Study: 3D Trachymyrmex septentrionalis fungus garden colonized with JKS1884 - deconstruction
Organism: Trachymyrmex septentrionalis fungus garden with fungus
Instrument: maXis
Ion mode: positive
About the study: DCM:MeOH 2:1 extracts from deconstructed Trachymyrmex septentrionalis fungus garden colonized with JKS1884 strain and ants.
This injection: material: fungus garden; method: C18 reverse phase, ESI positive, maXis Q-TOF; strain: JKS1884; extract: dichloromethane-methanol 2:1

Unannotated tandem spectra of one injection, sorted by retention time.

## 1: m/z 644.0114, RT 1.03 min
│ mass │ Height │
│ 644.0095 │ 1000 │
│ 602.0234 │ 160 │
│ 603.0113 │ 82 │
│ 138.0571 │ 70 │
│ 517.8534 │ 67 │
│ 289.9831 │ 66 │
│ 301.9360 │ 66 │
│ 259.0195 │ 64 │
│ 292.9254 │ 64 │
│ 451.0627 │ 60 │

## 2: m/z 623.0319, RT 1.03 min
│ mass │ Height │
│ 540.0057 │ 1000 │
│ 623.0322 │ 983 │
│ 477.9876 │ 339 │
│ 558.0148 │ 310 │
│ 393.9701 │ 234 │
│ 475.9931 │ 177 │
│ 455.9870 │ 156 │
│ 415.9735 │ 152 │
│ 541.0092 │ 119 │
│ 413.9744 │ 112 │

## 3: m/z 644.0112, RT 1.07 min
│ mass │ Height │
│ 644.0120 │ 1000 │
│ 602.0261 │ 563 │
│ 517.9949 │ 133 │
│ 337.2029 │ 99 │
│ 639.9470 │ 91 │
│ 582.0085 │ 88 │
│ 603.0303 │ 81 │
│ 541.9992 │ 73 │
│ 393.9885 │ 72 │
│ 183.9584 │ 69 │

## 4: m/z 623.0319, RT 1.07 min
│ mass │ Height │
│ 540.0054 │ 1000 │
│ 623.0318 │ 975 │
│ 477.9887 │ 380 │
│ 558.0157 │ 337 │
│ 475.9934 │ 220 │
│ 393.9704 │ 206 │
│ 455.9869 │ 185 │
│ 413.9760 │ 145 │
│ 415.9724 │ 129 │
│ 541.0085 │ 116 │

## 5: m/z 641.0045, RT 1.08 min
│ mass │ Height │
│ 602.0292 │ 1000 │
│ 603.0256 │ 194 │
│ 640.9980 │ 89 │
│ 542.0049 │ 72 │
│ 562.0010 │ 64 │
│ 401.1175 │ 59 │
│ 234.0178 │ 53 │
│ 540.0112 │ 51 │
│ 582.0074 │ 51 │
│ 404.9468 │ 50 │

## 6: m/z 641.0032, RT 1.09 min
│ mass │ Height │
│ 602.0273 │ 1000 │
│ 640.9946 │ 151 │
│ 603.0465 │ 133 │
│ 455.9892 │ 76 │
│ 519.9891 │ 72 │
│ 247.2019 │ 69 │
│ 582.0157 │ 69 │
│ 393.9725 │ 58 │
│ 637.9810 │ 56 │
│ 619.9740 │ 53 │

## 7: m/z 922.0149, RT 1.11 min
│ mass │ Height │
│ 922.0122 │ 1000 │
│ 644.0047 │ 96 │
│ 175.0367 │ 79 │
│ 301.1534 │ 79 │
│ 622.0320 │ 79 │
│ 588.8058 │ 78 │
│ 757.8481 │ 77 │
│ 479.1205 │ 69 │
│ 685.4279 │ 61 │
│ 321.0660 │ 57 │

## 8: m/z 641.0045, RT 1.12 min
│ mass │ Height │
│ 602.0240 │ 1000 │
│ 603.0346 │ 199 │
│ 641.0002 │ 122 │
│ 582.0151 │ 120 │
│ 637.9772 │ 87 │
│ 604.0295 │ 70 │
│ 373.9685 │ 67 │
│ 320.0987 │ 63 │
│ 477.9901 │ 57 │
│ 389.9142 │ 56 │

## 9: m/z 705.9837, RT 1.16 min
│ mass │ Height │
│ 644.0096 │ 1000 │
│ 602.0185 │ 432 │
│ 705.9907 │ 428 │
│ 645.0098 │ 150 │
│ 385.1292 │ 93 │
│ 643.9386 │ 73 │
│ 473.9097 │ 70 │
│ 685.9599 │ 70 │
│ 455.9983 │ 69 │
│ 411.2110 │ 68 │

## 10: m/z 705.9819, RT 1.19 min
│ mass │ Height │
│ 644.0109 │ 1000 │
│ 705.9872 │ 549 │
│ 602.0283 │ 386 │
│ 645.0117 │ 163 │
│ 622.0410 │ 135 │
│ 685.9718 │ 90 │
│ 603.0259 │ 89 │
│ 659.9812 │ 78 │
│ 601.9633 │ 71 │
│ 582.0206 │ 60 │

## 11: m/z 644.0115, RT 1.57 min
│ mass │ Height │
│ 644.0105 │ 1000 │
│ 602.0239 │ 646 │
│ 582.0096 │ 98 │
│ 601.9623 │ 94 │
│ 518.0051 │ 90 │
│ 540.0049 │ 74 │
│ 582.0488 │ 70 │
│ 272.9210 │ 67 │
│ 499.9919 │ 66 │
│ 519.9958 │ 66 │

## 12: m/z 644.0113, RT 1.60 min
│ mass │ Height │
│ 602.0243 │ 1000 │
│ 644.0089 │ 938 │
│ 603.0298 │ 227 │
│ 455.9883 │ 131 │
│ 582.0287 │ 124 │
│ 248.9746 │ 104 │
│ 540.0125 │ 101 │
│ 518.0140 │ 92 │
│ 204.9744 │ 68 │
│ 505.9088 │ 64 │

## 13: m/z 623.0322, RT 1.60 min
│ mass │ Height │
│ 623.0325 │ 1000 │
│ 540.0057 │ 907 │
│ 477.9889 │ 372 │
│ 558.0157 │ 330 │
│ 393.9706 │ 205 │
│ 475.9928 │ 200 │
│ 455.9871 │ 199 │
│ 415.9715 │ 136 │
│ 413.9772 │ 119 │
│ 541.0098 │ 111 │

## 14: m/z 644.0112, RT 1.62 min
│ mass │ Height │
│ 602.0237 │ 1000 │
│ 644.0200 │ 860 │
│ 582.0131 │ 151 │
│ 518.0089 │ 129 │
│ 617.9653 │ 128 │
│ 603.0115 │ 115 │
│ 540.0223 │ 107 │
│ 562.0186 │ 85 │
│ 537.9935 │ 84 │
│ 393.9788 │ 77 │

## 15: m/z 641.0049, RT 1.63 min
│ mass │ Height │
│ 602.0185 │ 1000 │
│ 603.0314 │ 201 │
│ 517.9900 │ 79 │
│ 479.9844 │ 51 │
│ 601.9345 │ 47 │
│ 621.9934 │ 47 │
│ 583.0186 │ 47 │
│ 519.9955 │ 46 │
│ 395.8506 │ 45 │
│ 395.9173 │ 41 │

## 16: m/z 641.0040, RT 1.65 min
│ mass │ Height │
│ 602.0261 │ 1000 │
│ 603.0269 │ 285 │
│ 582.0177 │ 136 │
│ 641.0031 │ 105 │
│ 604.0304 │ 82 │
│ 394.9547 │ 75 │
│ 637.9764 │ 59 │
│ 287.1229 │ 54 │
│ 393.9760 │ 52 │
│ 451.7966 │ 44 │

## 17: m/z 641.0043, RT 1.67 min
│ mass │ Height │
│ 602.0247 │ 1000 │
│ 582.0212 │ 260 │
│ 603.0370 │ 210 │
│ 641.0085 │ 150 │
│ 540.0161 │ 122 │
│ 518.0029 │ 105 │
│ 538.0136 │ 92 │
│ 637.9505 │ 61 │
│ 351.9725 │ 60 │
│ 541.0054 │ 60 │

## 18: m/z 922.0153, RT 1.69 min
│ mass │ Height │
│ 922.0146 │ 1000 │
│ 388.0039 │ 64 │
│ 144.0699 │ 57 │
│ 425.9523 │ 55 │
│ 789.9909 │ 55 │
│ 462.0106 │ 54 │
│ 564.0829 │ 52 │
│ 109.0610 │ 51 │
│ 688.9374 │ 50 │

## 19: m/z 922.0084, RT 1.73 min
│ mass │ Height │
│ 922.0156 │ 1000 │
│ 644.0104 │ 141 │
│ 789.9796 │ 141 │
│ 622.0287 │ 86 │
│ 677.9435 │ 73 │
│ 126.0536 │ 69 │
│ 301.1819 │ 66 │
│ 290.8929 │ 63 │
│ 338.2214 │ 63 │
│ 482.8647 │ 63 │

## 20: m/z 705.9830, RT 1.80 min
│ mass │ Height │
│ 644.0114 │ 1000 │
│ 602.0190 │ 720 │
│ 705.9819 │ 708 │
│ 582.0165 │ 123 │
│ 645.0143 │ 91 │
│ 640.0089 │ 86 │
│ 518.0041 │ 71 │
│ 487.1904 │ 69 │
│ 300.0092 │ 67 │
│ 419.0888 │ 66 │

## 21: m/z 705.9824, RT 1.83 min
│ mass │ Height │
│ 644.0085 │ 1000 │
│ 602.0272 │ 493 │
│ 705.9828 │ 462 │
│ 645.0241 │ 160 │
│ 603.0200 │ 143 │
│ 297.9680 │ 80 │
│ 646.0374 │ 80 │
│ 582.0132 │ 78 │
│ 622.0127 │ 68 │
│ 281.0665 │ 59 │

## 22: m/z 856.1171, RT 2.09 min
│ mass │ Height │
│ 644.0070 │ 1000 │
│ 645.0175 │ 161 │
│ 622.0227 │ 123 │
│ 644.0682 │ 83 │
│ 268.9599 │ 79 │
│ 671.0092 │ 63 │
│ 643.9249 │ 61 │
│ 765.6209 │ 58 │
│ 209.0764 │ 56 │
│ 558.1928 │ 56 │

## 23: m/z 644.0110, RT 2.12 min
│ mass │ Height │
│ 602.0245 │ 1000 │
│ 644.0110 │ 845 │
│ 582.0192 │ 170 │
│ 603.0214 │ 146 │
│ 562.0086 │ 87 │
│ 204.9714 │ 76 │
│ 540.0197 │ 75 │
│ 295.0740 │ 72 │
│ 542.0008 │ 69 │
│ 192.0419 │ 64 │

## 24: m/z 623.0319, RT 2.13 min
│ mass │ Height │
│ 623.0319 │ 1000 │
│ 540.0054 │ 990 │
│ 477.9902 │ 372 │
│ 558.0159 │ 306 │
│ 393.9704 │ 239 │
│ 455.9857 │ 214 │
│ 475.9925 │ 202 │
│ 415.9724 │ 160 │
│ 413.9761 │ 128 │
│ 541.0084 │ 126 │

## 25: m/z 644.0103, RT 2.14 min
│ mass │ Height │
│ 602.0209 │ 1000 │
│ 644.0056 │ 624 │
│ 603.0225 │ 206 │
│ 518.0049 │ 140 │
│ 455.9855 │ 132 │
│ 622.0345 │ 112 │
│ 540.0045 │ 97 │
│ 287.9485 │ 90 │
│ 540.0410 │ 75 │
│ 582.0157 │ 70 │

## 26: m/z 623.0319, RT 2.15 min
│ mass │ Height │
│ 623.0312 │ 1000 │
│ 540.0051 │ 979 │
│ 477.9880 │ 380 │
│ 558.0153 │ 330 │
│ 475.9929 │ 217 │
│ 393.9698 │ 202 │
│ 455.9869 │ 167 │
│ 413.9763 │ 138 │
│ 415.9717 │ 127 │
│ 541.0068 │ 122 │

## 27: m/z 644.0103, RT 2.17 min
│ mass │ Height │
│ 602.0266 │ 1000 │
│ 644.0026 │ 994 │
│ 603.0330 │ 217 │
│ 395.9769 │ 130 │
│ 562.0125 │ 102 │
│ 518.0049 │ 88 │
│ 541.9958 │ 87 │
│ 582.0212 │ 85 │
│ 580.1819 │ 81 │
│ 539.9863 │ 80 │

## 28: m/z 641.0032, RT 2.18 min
│ mass │ Height │
│ 602.0220 │ 1000 │
│ 603.0282 │ 156 │
│ 540.0113 │ 108 │
│ 640.9996 │ 91 │
│ 553.1826 │ 60 │
│ 580.2515 │ 48 │
│ 489.9416 │ 46 │
│ 540.9944 │ 40 │
│ 622.0157 │ 40 │
│ 582.0378 │ 39 │

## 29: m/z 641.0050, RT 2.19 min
│ mass │ Height │
│ 602.0220 │ 1000 │
│ 603.0302 │ 208 │
│ 604.0322 │ 123 │
│ 640.9962 │ 111 │
│ 619.9681 │ 94 │
│ 637.9775 │ 78 │
│ 622.0233 │ 69 │
│ 107.0782 │ 60 │
│ 539.0064 │ 60 │
│ 540.0131 │ 60 │

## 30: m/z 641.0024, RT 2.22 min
│ mass │ Height │
│ 602.0231 │ 1000 │
│ 603.0320 │ 93 │
│ 641.0052 │ 58 │
│ 522.3587 │ 52 │
│ 623.0267 │ 51 │
│ 399.0973 │ 51 │
│ 582.0064 │ 42 │
│ 601.9344 │ 42 │
│ 316.9490 │ 41 │
│ 471.1110 │ 40 │

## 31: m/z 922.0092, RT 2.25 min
│ mass │ Height │
│ 922.0178 │ 1000 │
│ 301.0696 │ 151 │
│ 622.0258 │ 128 │
│ 530.3201 │ 63 │
│ 302.0499 │ 62 │
│ 699.6252 │ 57 │
│ 222.0256 │ 57 │
│ 448.1017 │ 55 │
│ 400.0942 │ 54 │
│ 665.7334 │ 54 │

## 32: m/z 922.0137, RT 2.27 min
│ mass │ Height │
│ 922.0110 │ 1000 │
│ 301.0743 │ 664 │
│ 293.1003 │ 78 │
│ 301.1405 │ 72 │
│ 496.1146 │ 72 │
│ 176.0625 │ 70 │
│ 274.0663 │ 70 │
│ 643.9765 │ 67 │
│ 559.1208 │ 66 │
│ 309.0243 │ 64 │

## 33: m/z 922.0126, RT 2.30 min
│ mass │ Height │
│ 301.0726 │ 1000 │
│ 922.0149 │ 874 │
│ 622.0314 │ 100 │
│ 644.0172 │ 67 │
│ 243.1094 │ 61 │
│ 302.0849 │ 61 │
│ 605.6436 │ 61 │
│ 319.0429 │ 59 │
│ 319.0870 │ 52 │
│ 204.0465 │ 45 │

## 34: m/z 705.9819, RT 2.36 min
│ mass │ Height │
│ 644.0103 │ 1000 │
│ 705.9840 │ 351 │
│ 602.0239 │ 268 │
│ 622.0358 │ 92 │
│ 645.0145 │ 91 │
│ 397.0862 │ 67 │
│ 286.0190 │ 56 │
│ 540.0193 │ 56 │
│ 237.0881 │ 55 │
│ 578.2311 │ 54 │

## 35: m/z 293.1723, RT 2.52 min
│ mass │ Height │
│ 293.1712 │ 1000 │
│ 202.1067 │ 253 │
│ 177.0738 │ 96 │
│ 166.0512 │ 95 │
│ 145.0463 │ 82 │
│ 228.1850 │ 73 │
│ 119.0509 │ 72 │
│ 229.1293 │ 72 │
│ 201.9919 │ 71 │
│ 200.1093 │ 70 │

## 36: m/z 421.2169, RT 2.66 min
│ mass │ Height │
│ 144.1022 │ 1000 │
│ 262.1294 │ 679 │
│ 224.0572 │ 306 │
│ 209.1262 │ 259 │
│ 244.1165 │ 196 │
│ 178.0484 │ 193 │
│ 98.0979 │ 176 │
│ 237.1187 │ 130 │
│ 145.1093 │ 122 │
│ 255.1428 │ 102 │

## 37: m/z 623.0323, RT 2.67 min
│ mass │ Height │
│ 540.0057 │ 1000 │
│ 623.0317 │ 907 │
│ 477.9887 │ 353 │
│ 558.0165 │ 308 │
│ 475.9931 │ 259 │
│ 393.9708 │ 249 │
│ 455.9860 │ 186 │
│ 413.9766 │ 155 │
│ 415.9718 │ 149 │
│ 331.9541 │ 122 │

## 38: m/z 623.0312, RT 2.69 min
│ mass │ Height │
│ 540.0052 │ 1000 │
│ 623.0316 │ 880 │
│ 477.9887 │ 358 │
│ 558.0161 │ 320 │
│ 475.9935 │ 235 │
│ 393.9689 │ 230 │
│ 455.9879 │ 203 │
│ 415.9724 │ 151 │
│ 413.9757 │ 144 │
│ 541.0064 │ 121 │

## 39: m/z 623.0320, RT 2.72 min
│ mass │ Height │
│ 540.0053 │ 1000 │
│ 623.0318 │ 986 │
│ 477.9881 │ 379 │
│ 558.0161 │ 321 │
│ 393.9689 │ 221 │
│ 475.9919 │ 211 │
│ 455.9886 │ 184 │
│ 413.9757 │ 134 │
│ 415.9721 │ 131 │
│ 331.9534 │ 128 │

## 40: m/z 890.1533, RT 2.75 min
│ mass │ Height │
│ 269.1278 │ 1000 │
│ 251.1165 │ 178 │
│ 270.1309 │ 170 │
│ 622.0311 │ 37 │
│ 223.1224 │ 29 │
│ 183.0935 │ 24 │
│ 210.0928 │ 23 │
│ 238.0870 │ 21 │
│ 252.1212 │ 21 │
│ 194.0977 │ 17 │

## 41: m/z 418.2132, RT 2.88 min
│ mass │ Height │
│ 258.0870 │ 1000 │
│ 202.1071 │ 694 │
│ 413.1675 │ 332 │
│ 376.1946 │ 275 │
│ 259.0901 │ 239 │
│ 220.1084 │ 206 │
│ 279.1438 │ 196 │
│ 262.1290 │ 188 │
│ 248.1123 │ 187 │
│ 216.1221 │ 145 │

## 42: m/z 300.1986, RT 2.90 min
│ mass │ Height │
│ 202.1068 │ 1000 │
│ 216.1228 │ 841 │
│ 102.0928 │ 531 │
│ 123.1183 │ 348 │
│ 145.0503 │ 240 │
│ 159.0659 │ 212 │
│ 203.1113 │ 130 │
│ 115.0395 │ 112 │
│ 217.1251 │ 108 │
│ 193.1390 │ 81 │

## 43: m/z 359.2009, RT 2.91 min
│ mass │ Height │
│ 166.0616 │ 1000 │
│ 295.1396 │ 919 │
│ 261.1336 │ 763 │
│ 213.1223 │ 674 │
│ 116.0711 │ 648 │
│ 220.1080 │ 510 │
│ 279.1453 │ 477 │
│ 267.1440 │ 422 │
│ 110.0728 │ 372 │
│ 233.1411 │ 359 │

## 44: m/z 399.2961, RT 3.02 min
│ mass │ Height │
│ 208.0600 │ 1000 │
│ 201.1592 │ 723 │
│ 202.1628 │ 169 │
│ 190.0560 │ 104 │
│ 178.0460 │ 88 │
│ 123.0426 │ 75 │
│ 171.1484 │ 69 │
│ 151.9778 │ 68 │
│ 151.0430 │ 67 │
│ 225.0877 │ 59 │

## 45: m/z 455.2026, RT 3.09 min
│ mass │ Height │
│ 296.1123 │ 1000 │
│ 178.0863 │ 796 │
│ 132.0823 │ 603 │
│ 278.1026 │ 219 │
│ 179.0908 │ 144 │
│ 291.1719 │ 106 │
│ 297.1165 │ 98 │
│ 120.0807 │ 94 │
│ 133.0854 │ 64 │
│ 250.1077 │ 61 │

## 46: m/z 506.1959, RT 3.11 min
│ mass │ Height │
│ 113.0596 │ 1000 │
│ 95.0520 │ 207 │
│ 321.1328 │ 175 │
│ 433.1135 │ 146 │
│ 440.0959 │ 146 │
│ 365.1270 │ 144 │
│ 348.0923 │ 139 │
│ 114.0642 │ 129 │
│ 333.0716 │ 121 │
│ 375.0783 │ 111 │

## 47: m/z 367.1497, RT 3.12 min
│ mass │ Height │
│ 208.0608 │ 1000 │
│ 190.0516 │ 170 │
│ 234.1162 │ 145 │
│ 209.0661 │ 114 │
│ 178.0489 │ 94 │
│ 218.0468 │ 82 │
│ 365.1927 │ 60 │
│ 207.1116 │ 46 │
│ 365.1502 │ 42 │
│ 169.0894 │ 40 │

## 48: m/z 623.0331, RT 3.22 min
│ mass │ Height │
│ 540.0052 │ 1000 │
│ 623.0303 │ 958 │
│ 477.9878 │ 364 │
│ 558.0158 │ 326 │
│ 475.9924 │ 228 │
│ 393.9694 │ 201 │
│ 455.9860 │ 201 │
│ 413.9759 │ 140 │
│ 415.9714 │ 134 │
│ 541.0074 │ 124 │

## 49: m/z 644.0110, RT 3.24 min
│ mass │ Height │
│ 641.3345 │ 1000 │
│ 602.0300 │ 667 │
│ 597.2991 │ 339 │
│ 644.0128 │ 288 │
│ 598.3101 │ 171 │
│ 213.1221 │ 125 │
│ 582.0201 │ 125 │
│ 642.3174 │ 124 │
│ 181.1073 │ 123 │
│ 321.1349 │ 106 │

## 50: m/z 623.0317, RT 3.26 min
│ mass │ Height │
│ 540.0054 │ 1000 │
│ 623.0325 │ 951 │
│ 477.9888 │ 403 │
│ 558.0161 │ 351 │
│ 393.9703 │ 242 │
│ 475.9930 │ 232 │
│ 455.9870 │ 199 │
│ 415.9720 │ 169 │
│ 413.9771 │ 151 │
│ 541.0097 │ 136 │

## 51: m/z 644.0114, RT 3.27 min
│ mass │ Height │
│ 641.3263 │ 1000 │
│ 597.3040 │ 470 │
│ 642.3287 │ 423 │
│ 540.2758 │ 161 │
│ 280.1243 │ 139 │
│ 602.0317 │ 135 │
│ 598.3083 │ 126 │
│ 644.0154 │ 89 │
│ 541.2756 │ 70 │
│ 185.0987 │ 55 │

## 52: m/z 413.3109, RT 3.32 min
│ mass │ Height │
│ 215.1755 │ 1000 │
│ 118.1239 │ 235 │
│ 216.1778 │ 167 │
│ 171.1511 │ 114 │
│ 199.1416 │ 63 │
│ 234.1119 │ 62 │
│ 197.1653 │ 52 │
│ 361.0544 │ 46 │
│ 119.1305 │ 43 │
│ 411.2361 │ 36 │

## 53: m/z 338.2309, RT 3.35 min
│ mass │ Height │
│ 100.1138 │ 1000 │
│ 233.1644 │ 529 │
│ 175.1203 │ 424 │
│ 185.1033 │ 332 │
│ 120.0816 │ 254 │
│ 261.1613 │ 201 │
│ 178.0549 │ 150 │
│ 114.0928 │ 134 │
│ 234.1124 │ 123 │
│ 288.2024 │ 116 │

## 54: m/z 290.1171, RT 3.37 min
│ mass │ Height │
│ 236.0552 │ 1000 │
│ 242.0521 │ 819 │
│ 290.1171 │ 731 │
│ 271.0894 │ 593 │
│ 262.0850 │ 512 │
│ 233.0471 │ 437 │
│ 243.0580 │ 146 │
│ 234.0520 │ 99 │
│ 282.0962 │ 70 │
│ 235.0434 │ 63 │

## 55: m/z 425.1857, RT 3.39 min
│ mass │ Height │
│ 290.1169 │ 1000 │
│ 299.1224 │ 784 │
│ 425.1852 │ 331 │
│ 271.0904 │ 122 │
│ 262.0837 │ 94 │
│ 291.1199 │ 91 │
│ 300.1252 │ 57 │
│ 271.1432 │ 42 │
│ 396.6514 │ 41 │
│ 397.1515 │ 24 │

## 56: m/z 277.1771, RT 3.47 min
│ mass │ Height │
│ 178.0499 │ 1000 │
│ 277.1765 │ 837 │
│ 234.1126 │ 544 │
│ 166.0504 │ 412 │
│ 123.0452 │ 73 │
│ 192.0629 │ 36 │
│ 202.1076 │ 31 │
│ 275.1601 │ 28 │
│ 151.0413 │ 28 │
│ 117.0710 │ 28 │

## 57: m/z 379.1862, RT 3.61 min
│ mass │ Height │
│ 220.0974 │ 1000 │
│ 234.1119 │ 225 │
│ 178.0506 │ 203 │
│ 221.1013 │ 120 │
│ 166.0479 │ 119 │
│ 220.0613 │ 93 │
│ 235.1202 │ 56 │
│ 204.0606 │ 43 │
│ 222.0742 │ 36 │
│ 187.1082 │ 31 │

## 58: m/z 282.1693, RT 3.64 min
│ mass │ Height │
│ 239.0707 │ 1000 │
│ 202.1084 │ 319 │
│ 145.0531 │ 220 │
│ 155.0869 │ 124 │
│ 240.0755 │ 120 │
│ 151.0455 │ 108 │
│ 211.0835 │ 106 │
│ 123.1191 │ 87 │
│ 178.0444 │ 84 │
│ 257.0673 │ 74 │

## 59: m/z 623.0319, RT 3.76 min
│ mass │ Height │
│ 540.0061 │ 1000 │
│ 623.0319 │ 984 │
│ 477.9891 │ 406 │
│ 558.0158 │ 321 │
│ 455.9872 │ 243 │
│ 393.9695 │ 228 │
│ 475.9937 │ 206 │
│ 415.9717 │ 163 │
│ 413.9754 │ 152 │
│ 331.9533 │ 119 │

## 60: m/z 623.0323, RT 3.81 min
│ mass │ Height │
│ 540.0057 │ 1000 │
│ 623.0323 │ 959 │
│ 477.9889 │ 402 │
│ 558.0177 │ 308 │
│ 393.9700 │ 228 │
│ 475.9938 │ 211 │
│ 455.9881 │ 203 │
│ 413.9776 │ 139 │
│ 415.9721 │ 136 │
│ 331.9538 │ 124 │

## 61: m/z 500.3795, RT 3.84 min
│ mass │ Height │
│ 185.1665 │ 1000 │
│ 270.1789 │ 737 │
│ 213.1585 │ 698 │
│ 118.1242 │ 451 │
│ 231.2066 │ 270 │
│ 214.1608 │ 195 │
│ 173.1318 │ 180 │
│ 216.1208 │ 154 │
│ 217.1268 │ 151 │
│ 355.2682 │ 150 │

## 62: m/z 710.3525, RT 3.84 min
│ mass │ Height │
│ 385.1487 │ 1000 │
│ 248.0912 │ 903 │
│ 220.0945 │ 744 │
│ 213.1230 │ 420 │
│ 498.2292 │ 411 │
│ 303.1188 │ 289 │
│ 249.0940 │ 165 │
│ 367.2065 │ 160 │
│ 221.1025 │ 156 │
│ 386.1524 │ 146 │

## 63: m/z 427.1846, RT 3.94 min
│ mass │ Height │
│ 234.1106 │ 1000 │
│ 266.0806 │ 941 │
│ 178.0504 │ 438 │
│ 235.1128 │ 216 │
│ 267.0843 │ 207 │
│ 192.0651 │ 198 │
│ 202.1061 │ 185 │
│ 123.1155 │ 59 │
│ 268.0852 │ 53 │
│ 183.0836 │ 46 │

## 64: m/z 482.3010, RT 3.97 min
│ mass │ Height │
│ 433.2480 │ 1000 │
│ 451.2572 │ 824 │
│ 482.3002 │ 530 │
│ 434.2508 │ 252 │
│ 452.2617 │ 249 │
│ 393.2163 │ 90 │
│ 375.2068 │ 58 │
│ 394.2173 │ 56 │
│ 190.1547 │ 52 │
│ 162.1264 │ 39 │

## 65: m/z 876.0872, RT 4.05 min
│ mass │ Height │
│ 255.0618 │ 1000 │
│ 644.0113 │ 267 │
│ 449.1625 │ 181 │
│ 296.0929 │ 118 │
│ 339.0439 │ 87 │
│ 157.0180 │ 86 │
│ 256.0721 │ 85 │
│ 452.4677 │ 83 │
│ 134.1018 │ 79 │
│ 259.1352 │ 72 │

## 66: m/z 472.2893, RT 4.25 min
│ mass │ Height │
│ 216.1235 │ 1000 │
│ 258.1703 │ 527 │
│ 159.0667 │ 287 │
│ 371.2156 │ 272 │
│ 201.1122 │ 174 │
│ 123.1175 │ 162 │
│ 259.1739 │ 159 │
│ 202.1066 │ 143 │
│ 145.0505 │ 120 │
│ 217.1249 │ 112 │

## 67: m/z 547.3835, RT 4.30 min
│ mass │ Height │
│ 114.1291 │ 1000 │
│ 289.1919 │ 188 │
│ 402.2756 │ 118 │
│ 128.1437 │ 109 │
│ 261.1945 │ 84 │
│ 115.1324 │ 57 │
│ 420.2849 │ 55 │
│ 403.2785 │ 39 │
│ 146.1167 │ 35 │
│ 547.3835 │ 34 │

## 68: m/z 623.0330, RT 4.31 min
│ mass │ Height │
│ 540.0055 │ 1000 │
│ 623.0325 │ 932 │
│ 477.9881 │ 394 │
│ 558.0159 │ 347 │
│ 475.9925 │ 229 │
│ 393.9694 │ 229 │
│ 455.9859 │ 201 │
│ 415.9712 │ 146 │
│ 413.9754 │ 146 │
│ 541.0071 │ 138 │

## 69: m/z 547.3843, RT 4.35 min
│ mass │ Height │
│ 114.1282 │ 1000 │
│ 289.1881 │ 145 │
│ 402.2721 │ 130 │
│ 261.2017 │ 86 │
│ 420.2817 │ 73 │
│ 115.1303 │ 71 │
│ 545.2954 │ 70 │
│ 351.1840 │ 68 │
│ 165.0550 │ 67 │
│ 494.0101 │ 60 │

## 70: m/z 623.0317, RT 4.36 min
│ mass │ Height │
│ 540.0023 │ 1000 │
│ 623.0309 │ 915 │
│ 477.9868 │ 416 │
│ 558.0145 │ 323 │
│ 475.9904 │ 252 │
│ 393.9696 │ 245 │
│ 455.9846 │ 206 │
│ 413.9743 │ 161 │
│ 331.9531 │ 141 │
│ 415.9696 │ 138 │

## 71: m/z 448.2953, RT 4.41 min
│ mass │ Height │
│ 448.2929 │ 1000 │
│ 228.1594 │ 141 │
│ 353.1624 │ 126 │
│ 335.2031 │ 102 │
│ 446.2731 │ 101 │
│ 270.1576 │ 98 │
│ 387.1868 │ 98 │
│ 133.0990 │ 82 │
│ 253.1290 │ 82 │
│ 159.1128 │ 80 │

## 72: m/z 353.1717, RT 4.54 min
│ mass │ Height │
│ 353.1691 │ 1000 │
│ 123.1156 │ 167 │
│ 263.2418 │ 135 │
│ 269.1883 │ 134 │
│ 251.1748 │ 132 │
│ 171.1164 │ 110 │
│ 149.1365 │ 106 │
│ 177.0552 │ 106 │
│ 209.1506 │ 104 │
│ 105.0724 │ 103 │

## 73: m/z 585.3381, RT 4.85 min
│ mass │ Height │
│ 216.1234 │ 1000 │
│ 371.2124 │ 156 │
│ 202.1063 │ 154 │
│ 159.0682 │ 122 │
│ 242.1382 │ 94 │
│ 123.1182 │ 86 │
│ 585.3334 │ 86 │
│ 324.2183 │ 79 │
│ 217.1277 │ 75 │
│ 372.2287 │ 56 │

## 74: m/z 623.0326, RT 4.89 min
│ mass │ Height │
│ 623.0325 │ 1000 │
│ 540.0060 │ 869 │
│ 477.9889 │ 392 │
│ 558.0153 │ 304 │
│ 393.9708 │ 219 │
│ 455.9869 │ 194 │
│ 475.9935 │ 192 │
│ 413.9764 │ 128 │
│ 541.0099 │ 120 │
│ 331.9543 │ 117 │

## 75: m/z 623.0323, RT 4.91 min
│ mass │ Height │
│ 623.0325 │ 1000 │
│ 540.0065 │ 960 │
│ 477.9890 │ 403 │
│ 558.0182 │ 286 │
│ 475.9924 │ 233 │
│ 393.9693 │ 223 │
│ 455.9872 │ 193 │
│ 413.9784 │ 137 │
│ 415.9716 │ 119 │
│ 331.9514 │ 113 │

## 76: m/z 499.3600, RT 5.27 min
│ mass │ Height │
│ 499.3578 │ 1000 │
│ 453.3503 │ 337 │
│ 437.3583 │ 242 │
│ 481.3444 │ 209 │
│ 454.3650 │ 93 │
│ 497.3123 │ 74 │
│ 193.1239 │ 67 │
│ 162.0538 │ 53 │
│ 169.1295 │ 53 │
│ 331.1582 │ 51 │

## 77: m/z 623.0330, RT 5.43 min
│ mass │ Height │
│ 540.0061 │ 1000 │
│ 623.0319 │ 924 │
│ 477.9893 │ 381 │
│ 558.0171 │ 324 │
│ 393.9699 │ 252 │
│ 475.9952 │ 247 │
│ 455.9882 │ 206 │
│ 413.9765 │ 150 │
│ 541.0096 │ 135 │
│ 415.9727 │ 131 │

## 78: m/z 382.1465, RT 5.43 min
│ mass │ Height │
│ 213.0383 │ 1000 │
│ 335.1404 │ 190 │
│ 214.0440 │ 107 │
│ 102.0943 │ 81 │
│ 123.1178 │ 73 │
│ 107.0922 │ 64 │
│ 215.0487 │ 56 │
│ 95.0889 │ 54 │
│ 221.0506 │ 54 │
│ 371.9660 │ 53 │

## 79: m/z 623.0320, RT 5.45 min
│ mass │ Height │
│ 540.0056 │ 1000 │
│ 623.0309 │ 899 │
│ 477.9890 │ 385 │
│ 558.0164 │ 371 │
│ 393.9691 │ 250 │
│ 475.9930 │ 229 │
│ 455.9866 │ 200 │
│ 413.9775 │ 161 │
│ 415.9733 │ 149 │
│ 331.9533 │ 136 │

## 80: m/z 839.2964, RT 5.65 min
│ mass │ Height │
│ 431.1423 │ 1000 │
│ 432.1432 │ 212 │
│ 337.1496 │ 198 │
│ 433.1438 │ 102 │
│ 241.0037 │ 101 │
│ 226.1189 │ 94 │
│ 267.1091 │ 61 │
│ 271.1202 │ 60 │
│ 257.1170 │ 57 │
│ 285.1583 │ 56 │

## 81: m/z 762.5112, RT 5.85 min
│ mass │ Height │
│ 762.5103 │ 1000 │
│ 617.4017 │ 18 │
│ 465.1961 │ 15 │
│ 744.4905 │ 13 │
│ 415.2445 │ 9 │
│ 529.2695 │ 9 │
│ 184.0705 │ 9 │
│ 495.2913 │ 9 │
│ 270.1561 │ 8 │
│ 396.2643 │ 8 │

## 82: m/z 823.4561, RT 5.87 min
│ mass │ Height │
│ 271.1293 │ 1000 │
│ 370.1975 │ 928 │
│ 455.2509 │ 353 │
│ 257.1130 │ 210 │
│ 371.1998 │ 168 │
│ 456.2515 │ 144 │
│ 284.1641 │ 141 │
│ 342.2007 │ 139 │
│ 369.2126 │ 126 │
│ 272.1327 │ 115 │

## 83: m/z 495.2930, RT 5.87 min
│ mass │ Height │
│ 184.0737 │ 1000 │
│ 495.2994 │ 658 │
│ 313.2730 │ 110 │
│ 125.0029 │ 69 │
│ 236.1528 │ 54 │
│ 104.1077 │ 51 │
│ 194.0874 │ 51 │
│ 183.1246 │ 50 │
│ 177.0581 │ 48 │
│ 478.3522 │ 48 │

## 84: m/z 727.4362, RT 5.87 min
│ mass │ Height │
│ 370.1925 │ 1000 │
│ 271.1272 │ 840 │
│ 455.2434 │ 689 │
│ 201.1588 │ 595 │
│ 631.4042 │ 511 │
│ 257.1138 │ 324 │
│ 469.2569 │ 315 │
│ 456.2438 │ 289 │
│ 369.2120 │ 253 │
│ 371.1968 │ 240 │

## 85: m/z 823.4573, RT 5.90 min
│ mass │ Height │
│ 257.1131 │ 1000 │
│ 370.1954 │ 932 │
│ 455.2480 │ 510 │
│ 270.1436 │ 355 │
│ 369.2131 │ 351 │
│ 371.1995 │ 162 │
│ 342.2030 │ 147 │
│ 454.2672 │ 142 │
│ 456.2538 │ 133 │
│ 258.1160 │ 113 │

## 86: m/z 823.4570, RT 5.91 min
│ mass │ Height │
│ 257.1125 │ 1000 │
│ 370.1961 │ 908 │
│ 455.2498 │ 484 │
│ 369.2112 │ 229 │
│ 371.1979 │ 169 │
│ 342.2007 │ 161 │
│ 284.1601 │ 104 │
│ 128.0720 │ 101 │
│ 456.2514 │ 92 │
│ 258.1161 │ 90 │

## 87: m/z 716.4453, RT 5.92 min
│ mass │ Height │
│ 370.1971 │ 1000 │
│ 257.1127 │ 984 │
│ 455.2482 │ 632 │
│ 369.2122 │ 565 │
│ 409.2797 │ 468 │
│ 324.2271 │ 343 │
│ 284.1595 │ 273 │
│ 201.1595 │ 246 │
│ 456.2525 │ 178 │
│ 342.2013 │ 167 │

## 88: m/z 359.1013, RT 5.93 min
│ mass │ Height │
│ 359.1006 │ 1000 │
│ 118.0513 │ 94 │
│ 221.0003 │ 94 │
│ 293.0002 │ 82 │
│ 357.2414 │ 61 │
│ 337.2168 │ 55 │
│ 202.1046 │ 53 │
│ 135.0806 │ 44 │
│ 296.2964 │ 44 │
│ 257.1013 │ 43 │

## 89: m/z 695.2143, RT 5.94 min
│ mass │ Height │
│ 359.1014 │ 1000 │
│ 361.0985 │ 245 │
│ 360.1044 │ 198 │
│ 362.1029 │ 33 │
│ 220.9960 │ 14 │

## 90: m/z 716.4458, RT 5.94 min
│ mass │ Height │
│ 257.1131 │ 1000 │
│ 370.1975 │ 869 │
│ 369.2112 │ 709 │
│ 455.2496 │ 537 │
│ 409.2789 │ 447 │
│ 284.1609 │ 315 │
│ 324.2266 │ 291 │
│ 201.1598 │ 198 │
│ 371.1989 │ 194 │
│ 211.1434 │ 166 │

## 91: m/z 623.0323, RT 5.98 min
│ mass │ Height │
│ 540.0056 │ 1000 │
│ 623.0311 │ 873 │
│ 477.9884 │ 420 │
│ 558.0162 │ 379 │
│ 475.9930 │ 263 │
│ 393.9708 │ 257 │
│ 455.9876 │ 188 │
│ 415.9710 │ 145 │
│ 541.0073 │ 140 │
│ 413.9763 │ 131 │

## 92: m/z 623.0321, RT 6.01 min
│ mass │ Height │
│ 540.0049 │ 1000 │
│ 623.0314 │ 981 │
│ 477.9883 │ 411 │
│ 558.0159 │ 319 │
│ 475.9926 │ 225 │
│ 393.9699 │ 221 │
│ 324.2264 │ 209 │
│ 455.9867 │ 175 │
│ 211.1434 │ 163 │
│ 413.9734 │ 148 │

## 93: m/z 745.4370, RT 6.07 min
│ mass │ Height │
│ 745.4363 │ 1000 │
│ 742.9309 │ 278 │
│ 742.4271 │ 274 │
│ 743.4306 │ 183 │
│ 319.2237 │ 165 │
│ 383.2287 │ 73 │
│ 215.1737 │ 73 │
│ 743.9240 │ 63 │
│ 270.1423 │ 51 │
│ 617.3820 │ 50 │

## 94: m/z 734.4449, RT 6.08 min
│ mass │ Height │
│ 370.1974 │ 1000 │
│ 455.2504 │ 888 │
│ 257.1127 │ 789 │
│ 645.4288 │ 589 │
│ 215.1756 │ 468 │
│ 646.4334 │ 215 │
│ 342.2010 │ 207 │
│ 456.2537 │ 207 │
│ 369.2122 │ 198 │
│ 371.2014 │ 181 │

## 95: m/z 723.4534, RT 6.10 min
│ mass │ Height │
│ 370.1981 │ 1000 │
│ 257.1130 │ 911 │
│ 455.2500 │ 639 │
│ 409.2789 │ 580 │
│ 369.2120 │ 510 │
│ 324.2280 │ 350 │
│ 215.1744 │ 271 │
│ 371.1997 │ 255 │
│ 284.1610 │ 194 │
│ 456.2534 │ 186 │

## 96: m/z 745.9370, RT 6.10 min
│ mass │ Height │
│ 745.9368 │ 1000 │
│ 742.4291 │ 540 │
│ 743.4446 │ 452 │
│ 742.9292 │ 435 │
│ 449.2316 │ 308 │
│ 215.1750 │ 257 │
│ 450.2336 │ 247 │
│ 437.2013 │ 198 │
│ 469.2883 │ 197 │
│ 184.0751 │ 188 │

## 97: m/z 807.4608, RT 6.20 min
│ mass │ Height │
│ 257.1125 │ 1000 │
│ 370.1965 │ 914 │
│ 455.2484 │ 471 │
│ 268.1667 │ 207 │
│ 342.2002 │ 187 │
│ 207.0986 │ 179 │
│ 371.1985 │ 163 │
│ 258.1161 │ 135 │
│ 456.2506 │ 132 │
│ 353.2159 │ 103 │

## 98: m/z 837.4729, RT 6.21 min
│ mass │ Height │
│ 271.1283 │ 1000 │
│ 384.2113 │ 729 │
│ 469.2640 │ 464 │
│ 385.2143 │ 175 │
│ 369.2109 │ 152 │
│ 470.2665 │ 145 │
│ 272.1330 │ 127 │
│ 284.1585 │ 124 │
│ 356.2158 │ 105 │
│ 142.0865 │ 78 │

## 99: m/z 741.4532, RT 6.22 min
│ mass │ Height │
│ 271.1285 │ 1000 │
│ 384.2131 │ 902 │
│ 469.2670 │ 840 │
│ 645.4311 │ 628 │
│ 215.1749 │ 496 │
│ 470.2681 │ 226 │
│ 385.2179 │ 207 │
│ 646.4366 │ 192 │
│ 369.2097 │ 141 │
│ 142.0884 │ 131 │

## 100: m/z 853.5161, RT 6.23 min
│ mass │ Height │
│ 612.4075 │ 1000 │
│ 440.2499 │ 716 │
│ 653.3610 │ 528 │
│ 355.1967 │ 371 │
│ 613.4109 │ 321 │
│ 381.2502 │ 300 │
│ 809.4506 │ 291 │
│ 724.3995 │ 227 │
│ 296.1965 │ 219 │
│ 441.2526 │ 204 │
